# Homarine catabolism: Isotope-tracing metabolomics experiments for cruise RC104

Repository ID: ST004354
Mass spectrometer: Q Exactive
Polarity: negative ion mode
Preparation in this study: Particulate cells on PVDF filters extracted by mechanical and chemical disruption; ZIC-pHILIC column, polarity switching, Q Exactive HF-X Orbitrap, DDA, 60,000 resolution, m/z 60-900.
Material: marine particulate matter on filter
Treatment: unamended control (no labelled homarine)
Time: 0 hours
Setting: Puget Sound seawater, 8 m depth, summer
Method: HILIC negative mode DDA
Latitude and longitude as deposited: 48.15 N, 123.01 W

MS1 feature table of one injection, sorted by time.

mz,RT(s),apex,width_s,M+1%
171.102,306,1.2e4,16,-
84.019,307,1.9e4,10,-
152.045,307,1.8e4,11,-
122.035,309,4.7e4,8,-
107.024,309,4.5e4,8,-
96.055,309,4.2e4,11,-
146.071,309,3.3e4,16,-
93.008,309,2.8e4,14,-
202.073,309,1.5e4,11,-
133.040,309,1.5e4,34,-
98.035,309,1.3e4,19,-
225.089,309,1.3e4,8,-
61.017,310,5.3e4,12,-
157.051,310,5.1e4,15,-
108.019,310,2.9e4,14,-
144.056,310,2.9e4,11,-
198.078,310,1.7e4,17,-
250.036,310,1.5e4,20,-
119.060,310,1.5e4,12,-
139.050,310,1.3e4,10,-
147.019,310,1.3e4,24,-
140.045,310,1.3e4,10,-
164.082,310,1.3e4,10,-
160.050,310,1.2e4,32,-
157.011,311,1.5e4,20,-
211.912,313,2.0e4,33,-
194.939,313,1.3e4,15,-
211.066,313,1.2e4,36,-
189.077,314,2.4e4,9,-
207.087,314,2.0e4,58,-
110.043,314,1.5e4,61,-
187.061,314,1.5e4,21,-
173.046,314,1.5e4,22,-
212.019,315,1.9e4,13,-
273.917,316,1.6e4,28,-
164.034,316,1.5e4,24,-
294.179,316,1.2e4,8,-
61.115,318,8.8e4,18,-
211.279,318,4.6e4,41,-
160.014,318,1.2e4,47,-
212.094,319,9.3e4,16,-
211.882,319,2.0e4,18,-
197.042,320,3.7e4,29,-
251.032,320,1.6e4,12,-
186.078,321,5.7e4,8,-
147.066,321,4.7e4,10,-
172.062,321,2.9e4,9,-
94.003,321,1.7e4,21,-
160.051,321,1.4e4,16,-
63.991,324,5.9e4,9,-
61.002,324,2.4e4,27,-
162.939,326,1.3e4,18,-
62.984,327,2.5e4,32,-
167.952,327,2.1e4,42,-
129.018,328,4.4e4,26,-
212.017,328,3.6e4,39,-
61.014,328,1.6e4,58,-
248.893,328,1.3e4,13,-
243.899,329,4.7e4,28,-
231.943,329,2.6e4,20,-
245.894,329,2.1e4,24,-
101.034,329,1.7e4,64,-
61.978,329,1.5e4,17,-
316.921,329,1.3e4,16,-
61.115,331,8.9e4,10,-
73.028,331,7.6e4,37,-
160.062,331,1.5e4,12,-
212.236,331,1.5e4,10,-
292.922,331,1.2e4,44,-
122.035,332,3.6e4,7,-
114.018,332,3.1e4,27,-
252.930,332,2.2e4,43,-
235.953,332,2.2e4,59,-
74.023,332,1.9e4,30,-
190.072,332,1.4e4,8,-
210.949,333,6.4e4,20,-
135.066,333,2.0e4,7,-
61.026,333,1.9e4,124,-
124.983,333,1.7e4,26,-
156.056,333,1.4e4,16,-
212.133,335,3.2e4,15,-
273.076,335,2.1e4,42,-
241.898,337,2.6e4,21,-
228.069,337,1.7e4,45,-
103.919,337,1.6e4,17,-
131.070,337,1.4e4,46,-
164.963,338,1.7e4,29,-
236.124,338,1.6e4,11,-
71.012,341,7.8e4,34,-
101.980,341,3.6e4,91,-
211.066,341,1.9e4,19,-
273.917,341,1.4e4,9,-
157.010,341,1.3e4,13,-
148.969,341,1.2e4,12,-
61.984,343,3.2e4,26,-
62.992,344,1.4e4,24,-
159.886,345,1.6e4,33,-
211.882,345,1.3e4,10,-
61.016,348,3.8e4,12,-
152.038,348,3.6e4,24,-
186.958,348,1.8e4,45,-
169.928,349,1.4e4,32,-
141.000,351,7.6e4,24,-
212.132,351,3.4e4,5,-
61.036,351,1.9e4,63,-
61.003,351,1.7e4,18,-
163.075,351,1.5e4,45,-
65.013,352,8.8e4,5,-
68.013,352,6.8e4,5,-
207.066,352,6.7e4,48,-
138.066,352,5.8e4,8,-
108.055,352,4.3e4,5,-
134.071,352,3.4e4,5,-
76.987,352,3.1e4,12,-
135.066,352,2.8e4,17,-
84.027,352,1.4e4,25,-
112.050,352,1.2e4,12,-
265.157,352,1.2e4,40,-
164.034,354,1.2e4,40,-
74.992,356,4.6e4,54,-
251.031,357,1.8e4,15,-
207.944,358,2.5e4,38,-
182.930,358,1.4e4,17,-
146.035,361,1.2e4,25,-
281.248,363,2.1e4,45,-
136.039,364,8.8e4,25,-
91.039,364,4.3e4,23,-
125.899,364,1.5e4,44,-
297.153,364,1.2e4,13,-
61.016,365,4.9e4,17,-
107.037,365,1.7e4,13,-
121.051,366,8.6e4,5,-
118.040,366,8.4e4,5,-
131.035,366,8.0e4,5,-
133.051,366,7.6e4,5,-
148.051,366,7.2e4,5,-
175.062,366,3.8e4,6,-
177.077,366,3.7e4,23,-
151.061,366,1.8e4,29,-
108.038,366,1.8e4,17,-
95.984,366,1.4e4,25,-
172.006,368,5.0e4,22,-
216.025,368,1.5e4,19,-
125.899,368,1.3e4,25,-
61.115,370,9.1e4,8,-
281.997,370,1.6e4,21,-
212.124,370,1.4e4,17,-
62.984,372,1.3e4,13,-
121.028,373,2.5e4,12,-
283.631,373,2.5e4,605,-
212.025,373,2.1e4,107,-
130.040,374,9.5e4,7,-
141.000,374,8.0e4,13,-
147.067,374,7.7e4,5,-
159.067,374,5.9e4,5,-
96.055,374,5.6e4,5,-
212.131,374,4.5e4,34,-
93.008,374,3.3e4,20,-
172.062,374,3.1e4,20,-
165.077,374,3.1e4,13,-
96.008,374,2.7e4,16,-
161.046,374,2.1e4,12,-
158.046,374,2.1e4,11,-
94.028,374,2.1e4,37,-
127.050,374,1.9e4,15,-
110.023,374,1.6e4,26,-
137.044,374,1.2e4,17,-
111.055,376,7.4e4,12,-
61.017,376,4.9e4,18,-
65.997,376,4.3e4,13,-
137.034,376,3.2e4,13,-
104.024,376,1.5e4,18,-
122.071,376,1.4e4,14,-
306.058,377,8.5e4,31,-
212.017,377,4.4e4,5,-
243.062,378,4.8e4,31,-
61.002,378,1.5e4,92,-
188.092,378,1.4e4,19,-
212.874,379,5.2e4,20,-
108.055,379,3.7e4,17,-
149.060,379,1.4e4,13,-
84.027,379,1.3e4,14,-
107.043,380,9.3e4,14,-
171.067,380,8.8e4,5,-
157.051,380,7.5e4,5,-
163.062,380,7.2e4,5,-
61.036,380,6.6e4,17,-
159.067,380,6.4e4,13,-
186.078,380,5.9e4,13,-
211.279,380,5.5e4,18,-
146.071,380,5.3e4,6,-
144.056,380,4.5e4,13,-
198.078,380,4.1e4,6,-
173.082,380,4.1e4,5,-
121.039,380,3.8e4,5,-
90.008,380,3.5e4,12,-
189.077,380,3.3e4,14,-
225.089,380,2.7e4,8,-
212.123,380,2.0e4,34,-
162.077,380,2.0e4,18,-
183.067,380,2.0e4,11,-
89.013,380,2.0e4,16,-
173.046,380,1.9e4,18,-
174.077,380,1.7e4,24,-
95.060,380,1.6e4,8,-
150.030,380,1.3e4,16,-
251.078,380,1.2e4,6,-
156.995,382,1.5e4,12,-
238.127,383,2.6e4,28,-
104.927,383,2.3e4,86,-
212.026,383,2.2e4,13,-
211.786,383,1.5e4,63,-
135.035,383,1.3e4,79,-
135.055,385,2.1e4,17,-
190.072,385,2.0e4,14,-
115.075,386,8.3e4,443,-
141.000,387,8.3e4,73,-
226.054,387,5.8e4,414,-
157.011,387,1.4e4,21,-
160.014,387,1.2e4,66,-
78.918,389,2.4e4,57,-
125.898,389,1.3e4,64,-
86.023,390,5.2e4,32,-
180.957,390,2.7e4,12,-
92.032,390,1.7e4,9,-
112.984,390,1.7e4,168,-
61.020,390,1.5e4,26,-
184.062,390,1.3e4,9,-
129.054,391,1.7e4,21,-
115.006,391,1.7e4,24,-
96.976,393,6.4e4,43,-
61.017,393,3.9e4,28,-
158.955,393,1.7e4,80,-
211.066,393,1.4e4,32,-
61.036,395,3.4e4,22,-
215.082,395,1.9e4,201,-
182.930,395,1.4e4,10,-
134.865,395,1.4e4,5,-
89.013,395,1.2e4,9,-
170.081,395,1.2e4,33,-
244.905,397,1.9e4,18,-
236.124,397,1.4e4,45,-
61.115,398,9.6e4,15,-
91.039,398,1.7e4,13,-
173.046,398,1.7e4,10,-
240.937,399,1.2e4,12,-
79.956,400,2.9e4,12,-
117.054,400,1.6e4,30,-
212.018,402,4.4e4,35,-
134.972,402,2.1e4,13,-
160.948,402,1.8e4,39,-
106.942,402,1.5e4,12,-
184.007,402,1.5e4,39,-
179.957,403,2.3e4,24,-
164.071,405,8.3e4,28,-
172.121,405,2.2e4,19,-
248.973,405,1.7e4,25,-
117.927,405,1.7e4,24,-
204.912,406,3.0e4,66,-
121.028,406,2.1e4,22,-
164.034,406,1.7e4,35,-
194.905,406,1.6e4,30,-
157.051,408,6.2e4,6,-
211.279,408,5.1e4,15,-
61.004,408,1.3e4,14,-
125.899,410,1.6e4,77,-
76.987,411,2.7e4,8,-
84.019,411,1.4e4,8,-
212.132,413,3.8e4,23,-
128.034,413,1.3e4,60,-
158.007,414,6.7e4,398,-
355.187,414,2.0e4,131,-
135.030,415,5.1e4,11,-
212.236,415,2.4e4,34,-
94.992,415,1.5e4,44,-
61.115,417,8.9e4,5,-
61.017,417,6.8e4,16,-
139.916,417,1.6e4,88,-
272.018,417,1.6e4,71,-
211.911,418,2.2e4,19,-
61.026,418,1.7e4,49,-
61.036,419,3.4e4,28,-
96.934,419,2.4e4,56,-
127.050,419,2.0e4,59,-
140.985,419,1.8e4,12,-
67.029,419,1.5e4,18,-
140.045,419,1.5e4,32,-
212.123,419,1.3e4,9,-
157.015,420,7.5e4,11,-
135.030,420,6.4e4,14,-
138.066,420,5.6e4,35,-
164.046,420,1.9e4,12,-
190.072,420,1.9e4,18,-
98.035,420,1.9e4,55,-
132.019,420,1.7e4,37,-
146.054,420,1.4e4,16,-
114.933,420,1.2e4,13,-
158.955,422,1.7e4,14,-
157.011,422,1.5e4,44,-
198.078,423,2.6e4,22,-
131.035,425,8.1e4,17,-
118.040,425,7.4e4,24,-
171.067,425,7.4e4,11,-
157.051,425,6.4e4,13,-
186.078,425,5.0e4,11,-
96.055,425,4.4e4,30,-
173.082,425,3.6e4,13,-
175.062,425,3.6e4,7,-
90.008,425,3.3e4,6,-
119.060,425,3.1e4,18,-
144.056,425,3.0e4,10,-
161.082,425,2.9e4,12,-
212.133,425,2.5e4,12,-
200.093,425,2.3e4,19,-
146.035,425,2.3e4,40,-
216.088,425,2.2e4,18,-
135.066,425,2.1e4,11,-
202.073,425,1.9e4,28,-
89.013,425,1.9e4,13,-
119.024,425,1.9e4,17,-
156.056,425,1.8e4,22,-
173.046,425,1.8e4,23,-
160.051,425,1.8e4,39,-
104.024,425,1.6e4,12,-
184.062,425,1.5e4,20,-
164.082,425,1.4e4,21,-
158.071,425,1.3e4,10,-
121.051,426,9.4e4,23,-
133.051,426,8.0e4,23,-
122.035,426,6.4e4,19,-
96.959,426,5.0e4,72,-
162.066,426,4.3e4,11,-
150.030,426,2.2e4,16,-
121.003,426,1.9e4,72,-
112.039,426,1.4e4,26,-
61.004,428,1.3e4,10,-
222.911,428,1.2e4,20,-
162.959,429,6.6e4,93,-
61.114,429,1.6e4,15,-
159.029,429,1.2e4,23,-
61.115,430,7.0e4,12,-
136.862,430,1.3e4,26,-
157.015,431,8.0e4,7,-
212.026,431,1.6e4,37,-
140.985,431,1.3e4,22,-
211.279,433,3.3e4,22,-
114.018,433,3.2e4,10,-
109.076,433,1.4e4,50,-
96.976,434,6.1e4,17,-
105.988,434,6.0e4,169,-
159.067,434,5.1e4,7,-
186.078,434,3.9e4,22,-
173.046,434,2.3e4,12,-
162.077,434,1.8e4,42,-
185.082,434,1.8e4,19,-
164.082,434,1.5e4,19,-
112.050,434,1.3e4,24,-
121.028,436,2.3e4,15,-
199.037,437,8.2e4,22,-
76.990,437,2.0e4,43,-
152.001,437,1.5e4,37,-
61.002,437,1.5e4,52,-
184.062,438,1.7e4,18,-
212.019,440,2.6e4,21,-
305.111,440,2.1e4,16,-
211.062,441,1.2e4,43,-
131.035,442,8.5e4,11,-
163.062,442,8.3e4,13,-
111.055,442,7.7e4,14,-
95.024,442,7.1e4,12,-
66.008,442,6.9e4,8,-
108.019,442,6.7e4,5,-
63.991,442,5.8e4,5,-
108.055,442,4.9e4,13,-
149.046,442,4.5e4,8,-
160.062,442,3.9e4,12,-
135.066,442,3.9e4,15,-
125.034,442,3.8e4,12,-
121.039,442,3.5e4,11,-
103.919,442,3.1e4,18,-
137.034,442,2.8e4,14,-
84.019,442,2.7e4,9,-
152.045,442,2.6e4,20,-
113.034,442,2.4e4,23,-
166.061,442,2.3e4,29,-
228.069,442,2.2e4,53,-
138.030,442,2.1e4,16,-
140.045,442,2.1e4,24,-
151.061,442,2.1e4,16,-
187.062,442,2.1e4,22,-
87.007,442,1.7e4,16,-
148.062,442,1.6e4,24,-
191.093,442,1.5e4,9,-
110.071,442,1.4e4,22,-
115.050,442,1.3e4,36,-
61.036,444,2.9e4,8,-
158.071,444,1.3e4,16,-
80.916,446,3.2e4,46,-
198.078,446,3.2e4,16,-
90.008,446,2.7e4,49,-
